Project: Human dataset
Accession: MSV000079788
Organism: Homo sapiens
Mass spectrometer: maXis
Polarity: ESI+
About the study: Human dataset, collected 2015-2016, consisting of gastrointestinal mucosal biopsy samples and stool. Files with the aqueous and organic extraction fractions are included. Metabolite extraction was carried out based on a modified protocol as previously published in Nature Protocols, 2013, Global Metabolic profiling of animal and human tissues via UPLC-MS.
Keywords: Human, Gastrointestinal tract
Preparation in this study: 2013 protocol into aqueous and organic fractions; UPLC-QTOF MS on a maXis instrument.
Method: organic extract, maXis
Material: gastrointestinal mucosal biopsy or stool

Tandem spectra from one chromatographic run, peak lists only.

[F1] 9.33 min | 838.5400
838.542 153
836.521 52
780.474 86
779.468 182
656.482 80
655.479 209
653.467 47
185.073 124
184.071 999

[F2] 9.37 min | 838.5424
838.544 211
836.606 49
781.478 49
780.473 196
779.471 353
778.457 44
777.451 55
657.488 51
656.482 172
655.480 363
653.464 56
652.453 40
185.073 87
184.071 999
146.980 61

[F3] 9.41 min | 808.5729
808.572 679
752.445 65
751.499 57
751.442 223
750.503 195
749.500 409
629.464 50
628.455 91
627.513 63
627.452 365
626.511 258
625.509 566
604.529 118
603.527 277
465.231 40
184.072 798
146.980 999

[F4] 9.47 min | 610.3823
506.339 42
505.345 134
438.376 179
427.385 82
426.386 562
425.381 999
300.304 42
260.045 66
184.066 81
173.014 223
169.185 53
156.005 54
155.004 183
98.979 67
95.082 65

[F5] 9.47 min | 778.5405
775.509 117
723.465 205
722.448 52
721.445 146
719.398 66
637.520 92
599.476 184
597.463 72
597.428 90
595.406 63
591.499 66
577.498 222
575.483 84
467.241 56
466.310 55
392.275 140
388.280 150
387.273 463
385.263 108
361.257 65
341.288 68
339.283 97
333.316 63
307.286 89
294.303 56
247.226 57
204.080 76
185.070 50
184.066 999
173.120 50
167.026 59
146.975 415
135.111 72
121.097 92
117.064 52
107.084 51

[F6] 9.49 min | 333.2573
333.256 534
249.173 156
236.158 144
217.147 136
207.125 157
206.194 130
205.181 181
191.170 275
185.116 151
177.154 138
175.134 151
172.110 123
171.106 186
163.135 219
163.099 127
151.136 132
150.126 132
149.122 444
149.089 150
147.105 140
145.092 317
137.085 150
136.111 186
135.108 999
133.093 168
132.082 153
131.076 228
123.106 134
121.092 709
119.077 322
109.093 190
107.079 435
106.066 189
105.062 594
93.063 319
91.048 298

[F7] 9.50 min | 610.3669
505.335 81
504.315 43
439.372 46
438.365 127
427.374 60
426.373 264
425.370 999
184.060 101
173.009 158
155.000 258
151.137 62
109.093 55
98.976 147
97.095 73

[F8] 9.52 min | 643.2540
643.256 999
641.333 35
631.540 33
624.271 49
623.282 67
622.278 42
621.971 30
613.700 30
612.337 41
609.331 32
609.227 34
464.512 44
459.769 43
436.166 30
427.315 31
391.144 33
389.198 40
375.144 62
367.162 33
365.245 30
364.299 33
351.231 31
347.105 36
311.068 30
264.254 47
252.247 36
242.116 36
215.098 38
206.150 48
184.064 132
178.018 33
166.061 44
161.129 33
145.088 31
137.964 37
133.052 30

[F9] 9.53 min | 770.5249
630.515 172
629.512 230
628.501 49
627.496 94
341.283 50
264.252 62
204.075 57
185.064 96
184.063 999
146.973 54
138.047 52

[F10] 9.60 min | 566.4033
427.393 86
426.393 192
425.442 49
425.388 999
394.397 118
349.344 43
216.054 73
198.046 53
155.009 42
109.098 52
98.980 46

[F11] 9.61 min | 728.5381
725.511 41
611.507 40
591.523 66
589.541 53
588.525 68
506.349 48
446.301 53
393.285 40
392.284 106
390.265 128
368.238 62
340.287 231
339.337 42
339.280 999
337.265 255
320.986 42
313.270 60
307.294 77
295.113 49
265.245 78
225.218 48
185.074 51
184.068 531
149.127 100
139.106 42
121.098 43
111.112 123
108.090 49

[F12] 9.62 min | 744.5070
605.504 127
604.500 440
603.495 990
339.268 41
308.274 42
306.258 52
265.235 70
263.223 59
184.062 999

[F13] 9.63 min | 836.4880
836.491 109
834.530 51
779.433 67
778.420 72
777.419 146
657.466 41
655.448 85
654.439 89
653.434 210
185.065 51
184.062 999

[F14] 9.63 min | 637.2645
637.266 339
583.213 72
582.209 315
581.206 999
526.153 59
525.146 388
469.089 92
394.066 73
393.062 317
338.009 70
337.003 319
239.032 55
184.062 40
147.108 124

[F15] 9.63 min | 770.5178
631.521 41
631.453 69
630.509 123
629.509 188
628.496 49
627.492 48
341.284 57
184.062 999

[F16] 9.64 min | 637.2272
637.226 311
583.176 58
582.173 310
581.171 999
526.118 104
525.115 459
469.058 111
394.040 77
393.038 389
337.986 49
336.983 375
239.018 67
147.098 116

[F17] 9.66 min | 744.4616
606.467 41
605.467 105
604.463 529
603.461 999
478.270 45
339.249 55
337.236 47
308.257 50
265.220 92
263.206 77
247.211 41
184.051 919
149.113 45
135.099 44
109.086 40

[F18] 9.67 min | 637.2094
637.207 264
583.160 60
582.157 316
581.154 999
526.102 113
525.100 397
469.045 79
394.028 82
393.026 447
337.975 50
336.973 436
239.010 59
147.094 102

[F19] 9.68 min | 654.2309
639.210 93
638.210 276
637.206 710
583.159 89
582.157 380
581.154 999
526.103 86
525.100 271
469.044 45
394.031 73
393.025 246
336.972 158
147.093 64

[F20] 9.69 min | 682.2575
640.214 58
639.212 190
638.211 591
637.206 239
584.163 114
583.157 369
582.157 999
581.153 455
527.106 154
526.105 226
525.098 183
470.053 60
394.028 213
393.023 192
337.976 91
336.973 83
311.252 53
184.044 64

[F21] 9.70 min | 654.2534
639.236 41
638.232 244
637.228 682
583.179 60
582.177 285
581.173 999
526.122 92
525.116 259
469.059 54
394.043 52
393.039 258
336.984 164
147.099 45

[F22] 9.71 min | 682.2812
661.256 74
640.244 79
639.232 188
638.307 57
638.230 377
637.225 249
591.484 57
584.187 53
583.237 68
583.181 377
582.233 71
582.176 999
581.172 441
527.123 62
526.118 283
525.121 219
470.066 82
469.059 83
424.169 49
395.049 79
394.045 71
393.039 170
342.096 48
338.995 96
337.985 159
336.983 146
285.153 55
284.083 63
264.234 84
247.948 53
240.947 49
189.140 68
185.051 57
184.050 185
163.093 53
147.099 94

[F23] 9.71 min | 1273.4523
1071.473 70
925.852 62
835.453 60
787.506 59
786.504 124
752.480 71
735.376 63
666.698 69
659.203 105
657.233 60
653.376 67
640.236 100
639.233 207
638.434 63
638.233 483
637.228 999
636.397 60
586.598 59
582.168 279
581.319 62
581.262 94
581.172 841
568.078 68
539.335 63
525.124 61
524.788 64
506.598 67
439.788 62
339.245 70
191.932 83
186.054 61
185.058 59
184.051 193
146.965 70
129.117 61
104.094 69

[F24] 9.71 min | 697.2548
660.209 232
659.208 999
638.234 41
637.229 138
582.180 45
581.170 208
525.117 80

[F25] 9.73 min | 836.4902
836.490 141
779.430 64
778.421 61
777.419 186
655.445 93
654.439 111
653.556 52
653.513 47
653.435 324
565.352 51
185.064 120
184.062 999
146.972 109
124.993 44

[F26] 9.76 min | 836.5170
836.520 362
834.565 44
779.451 74
778.451 114
777.446 282
655.474 75
654.461 237
653.455 561
185.071 72
184.068 999
146.977 168

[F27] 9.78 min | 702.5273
562.511 52
561.511 56
390.269 51
365.258 70
364.255 94
340.287 169
339.282 999
314.268 79
313.268 269
311.249 83
308.285 43
284.288 41
279.264 135
266.280 63
265.247 51
257.238 58
185.071 70
184.069 495
155.007 44
135.113 102
121.098 45

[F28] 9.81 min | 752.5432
612.529 57
611.525 84
466.320 47
393.286 101
392.284 246
362.269 246
361.267 999
330.272 69
308.297 47
307.293 157
295.315 52
294.310 115
269.220 89
203.174 106
185.074 80
184.070 568
177.161 52
159.113 44
157.096 55
147.113 57
145.098 41
133.098 56
131.082 55
129.051 46
121.098 62
119.083 55
105.068 53

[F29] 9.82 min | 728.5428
725.527 50
638.438 63
591.526 268
587.525 86
392.281 198
391.269 149
390.268 190
367.243 76
366.137 58
341.288 64
340.285 337
339.282 999
338.265 72
337.264 226
313.266 52
307.292 109
306.277 72
305.278 96
293.203 74
275.206 52
266.249 69
265.242 128
263.232 70
227.184 56
209.112 50
205.190 65
185.073 65
184.071 647
168.071 51
163.144 67
149.129 62
135.114 100
121.097 66
111.079 74
109.097 104
107.088 50

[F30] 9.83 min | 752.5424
612.524 42
611.528 90
578.512 40
577.507 53
393.289 88
392.285 255
363.271 47
362.270 333
361.267 999
330.269 77
308.294 56
307.293 102
294.309 124
269.221 115
203.175 134
189.162 41
185.073 106
184.070 761
175.145 47
171.112 67
157.098 44
135.116 72
133.099 76
131.083 49
129.052 65
123.113 57
121.098 46
119.083 74
117.067 48
109.100 46
107.082 46
105.067 46

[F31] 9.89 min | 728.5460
591.523 115
589.543 50
588.534 63
587.525 90
573.474 51
392.286 93
391.272 56
390.268 144
367.239 80
363.276 48
341.295 52
340.286 250
339.284 999
338.272 68
337.265 291
334.152 50
313.267 51
308.289 50
307.296 56
305.276 69
295.311 54
292.293 109
288.275 61
287.266 48
274.094 56
203.176 53
184.071 299
164.004 49
149.128 59
135.114 121
122.099 51
121.099 91
109.100 56
97.066 73
95.084 56
93.065 64

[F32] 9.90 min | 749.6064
611.531 46
605.532 42
392.285 110
362.271 58
361.267 339
307.294 77
294.310 40
203.176 52
185.073 110
184.071 999

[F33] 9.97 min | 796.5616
796.566 119
738.492 53
737.486 82
614.495 66
613.492 132
185.081 73
184.077 999
146.985 64

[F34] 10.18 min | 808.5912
808.591 874
751.523 59
750.520 243
749.517 489
724.457 63
627.529 49
626.527 222
625.523 604
604.543 128
603.541 248
184.076 494
146.983 999

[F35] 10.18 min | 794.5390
794.538 274
737.473 87
736.468 206
735.465 491
613.481 121
612.474 353
611.471 979
185.079 113
184.076 999
146.983 99

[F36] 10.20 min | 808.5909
808.591 729
751.522 62
750.519 226
749.517 521
627.530 61
626.526 237
625.522 576
604.544 114
603.541 252
184.075 501
146.984 999

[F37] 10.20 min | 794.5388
794.538 235
737.473 66
736.467 221
735.464 492
613.480 99
612.474 335
611.471 999
185.078 66
184.076 787
146.983 97

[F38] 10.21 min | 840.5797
840.579 327
838.562 60
783.509 48
782.510 218
781.505 454
779.495 59
659.521 52
658.517 227
657.513 532
655.495 93
185.079 71
184.076 999
146.984 61

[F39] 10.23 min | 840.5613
840.561 199
838.541 72
782.487 151
781.489 289
659.502 54
658.498 144
657.498 403
656.482 46
655.481 104
185.075 48
184.071 999

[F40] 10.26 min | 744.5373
605.526 68
604.522 304
603.520 547
185.073 46
184.069 999
